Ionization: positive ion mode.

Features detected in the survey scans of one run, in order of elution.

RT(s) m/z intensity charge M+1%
847 142.987 1.8e1 - -
847 100.958 1.1e1 - -
847 452.407 1.5e1 - -
848 284.910 2.4e1 - -
848 141.959 1.4e1 - -
850 141.986 4.4e1 - -
850 115.964 2.7e1 - -
850 144.985 1.5e1 - -
851 335.153 4.8e1 - -
851 337.155 2.2e1 - -
851 101.072 2.1e1 - -
852 487.361 1.9e1 - -
852 100.011 1.6e1 - -
853 223.991 2.2e1 - -
853 337.275 1.8e1 - -
853 244.890 1.3e1 - -
853 443.333 2.1e1 - -
853 117.962 1.2e1 - -
853 313.901 1.1e1 - -
854 284.921 2.0e1 - -
854 564.535 1.1e1 - -
854 158.963 1.6e1 - -
854 447.275 1.5e1 - -
854 729.500 1.4e1 - -
854 256.921 1.3e1 - -
855 813.417 1.4e1 - -
855 538.547 1.2e1 - -
855 497.313 3.3e1 - -
855 273.077 1.1e1 - -
856 385.189 1.7e1 - -
856 165.993 1.6e1 - -
856 384.193 3.6e1 - -
856 728.497 2.3e1 - -
856 735.454 2.2e1 - -
856 550.413 1.5e1 - -
857 140.996 5.1e1 - -
857 335.254 2.0e1 - -
857 101.011 1.6e1 - -
857 101.509 1.2e1 - -
857 715.206 1.1e1 - -
857 711.457 5.3e1 - -
857 243.889 4.7e1 - -
857 115.966 3.2e1 - -
857 693.458 2.0e1 - -
857 580.570 1.8e1 - -
858 385.194 3.0e1 - -
858 573.400 1.8e1 - -
858 433.240 1.4e1 - -
858 615.406 3.7e1 - -
858 141.957 2.4e1 - -
858 649.401 1.2e1 - -
859 616.404 5.6e1 - -
859 480.451 1.3e1 - -
859 141.984 5.3e1 - -
859 575.405 1.7e1 - -
859 337.278 1.5e1 - -
859 144.991 1.5e1 - -
859 147.950 1.1e1 - -
860 573.389 3.0e1 1 40
861 182.965 3.6e1 - -
861 101.069 2.8e1 - -
861 142.992 2.0e1 - -
861 156.990 1.6e1 - -
861 526.432 1.1e1 - -
862 145.956 2.9e1 - -
862 610.626 1.1e1 - -
862 378.351 1.1e1 - -
863 443.335 2.0e1 - -
863 422.386 2.0e1 - -
863 540.542 1.1e1 - -
864 590.570 1.2e1 - -
864 186.980 3.5e1 - -
864 245.883 3.0e1 - -
864 584.438 1.2e1 - -
865 138.982 1.5e1 - -
865 582.600 1.2e1 - -
865 562.525 1.2e1 - -
865 632.609 1.1e1 - -
865 284.913 2.8e1 - -
865 241.883 1.7e1 - -
866 505.251 4.2e1 - -
866 182.969 3.0e1 - -
866 608.612 1.6e1 - -
866 578.571 1.5e1 - -
866 545.376 1.4e1 - -
866 100.013 2.1e1 - -
866 443.341 1.8e1 - -
866 536.512 1.6e1 - -
866 466.428 1.5e1 - -
867 355.282 2.4e1 - -
867 101.071 2.5e1 - -
867 399.317 2.2e1 - -
868 552.549 1.5e1 - -
868 140.995 4.4e1 - -
868 621.632 1.1e1 - -
869 539.190 3.9e1 - -
869 466.263 2.8e1 - -
869 540.187 1.3e1 - -
869 466.443 1.2e1 - -
869 117.960 1.1e1 - -
870 632.595 1.2e1 - -
870 606.597 1.2e1 - -
870 604.570 1.3e1 - -
870 634.626 1.2e1 - -
871 186.981 3.8e1 - -
871 223.994 1.8e1 - -
871 622.630 1.7e1 - -
871 270.598 1.2e1 - -
871 540.198 1.4e1 - -
871 504.446 1.3e1 - -
872 223.987 2.0e1 - -
872 506.461 1.3e1 - -
873 369.187 1.3e1 - -
873 117.963 1.2e1 - -
873 676.696 1.1e1 - -
873 466.269 3.1e1 - -
873 560.520 1.2e1 - -
873 548.529 1.1e1 - -
874 311.255 5.4e1 - -
874 101.069 2.3e1 - -
874 592.583 1.7e1 - -
874 271.098 1.4e1 - -
874 501.336 1.4e1 - -
874 492.451 1.4e1 - -
874 594.602 1.4e1 - -
874 313.899 1.3e1 - -
875 610.632 1.5e1 - -
875 494.471 1.3e1 - -
875 113.965 1.3e1 - -
875 632.617 1.1e1 - -
875 602.574 1.1e1 - -
875 590.560 1.6e1 - -
876 182.966 3.1e1 - -
876 457.316 1.7e1 - -
876 440.413 1.2e1 - -
876 636.632 1.8e1 - -
876 580.579 1.8e1 - -
876 596.611 1.2e1 - -
876 685.125 1.1e1 - -
877 142.992 2.7e1 - -
877 165.991 2.4e1 - -
877 468.448 2.1e1 - -
877 608.604 1.9e1 - -
877 927.265 1.2e1 - -
877 534.507 1.2e1 - -
878 270.096 2.9e1 - -
878 536.511 1.3e1 - -
879 480.460 1.7e1 - -
879 312.260 1.5e1 - -
879 256.263 4.8e1 - -
879 101.009 1.5e1 - -
879 540.189 1.5e1 - -
879 494.473 1.4e1 - -
879 604.581 1.3e1 - -
879 313.909 1.1e1 - -
880 186.985 3.1e1 - -
880 244.879 1.2e1 - -
880 590.570 1.7e1 - -
880 114.015 1.2e1 - -
881 637.303 4.7e1 - -
881 311.254 4.6e1 - -
881 624.638 1.6e1 - -
881 545.375 1.1e1 - -
881 530.475 1.1e1 - -
881 245.884 2.8e1 - -
881 506.255 2.5e1 - -
881 142.989 2.2e1 - -
881 602.553 1.5e1 - -
881 524.510 1.4e1 - -
881 616.576 1.4e1 - -
881 526.540 1.2e1 - -
881 270.600 1.1e1 - -
882 480.441 1.7e1 - -
882 606.599 1.6e1 - -
882 588.565 1.4e1 - -
882 688.658 1.3e1 - -
882 498.500 1.8e1 - -
883 633.409 1.5e1 - -
883 286.909 1.8e1 - -
883 449.261 1.3e1 - -
884 270.093 3.4e1 - -
884 496.480 2.4e1 - -
884 550.533 2.0e1 - -
884 608.611 1.8e1 - -
884 138.980 1.5e1 - -
884 539.191 5.3e1 - -
884 507.273 3.8e1 - -
884 520.491 2.1e1 - -
884 564.553 1.6e1 - -
884 165.989 1.6e1 - -
884 436.370 1.5e1 - -
884 483.284 1.3e1 - -
884 290.607 1.3e1 - -
884 454.444 1.1e1 - -
885 186.977 3.8e1 - -
885 618.588 2.0e1 - -
885 536.517 1.9e1 - -
885 646.633 1.7e1 - -
885 605.584 1.2e1 - -
885 466.266 3.7e1 - -
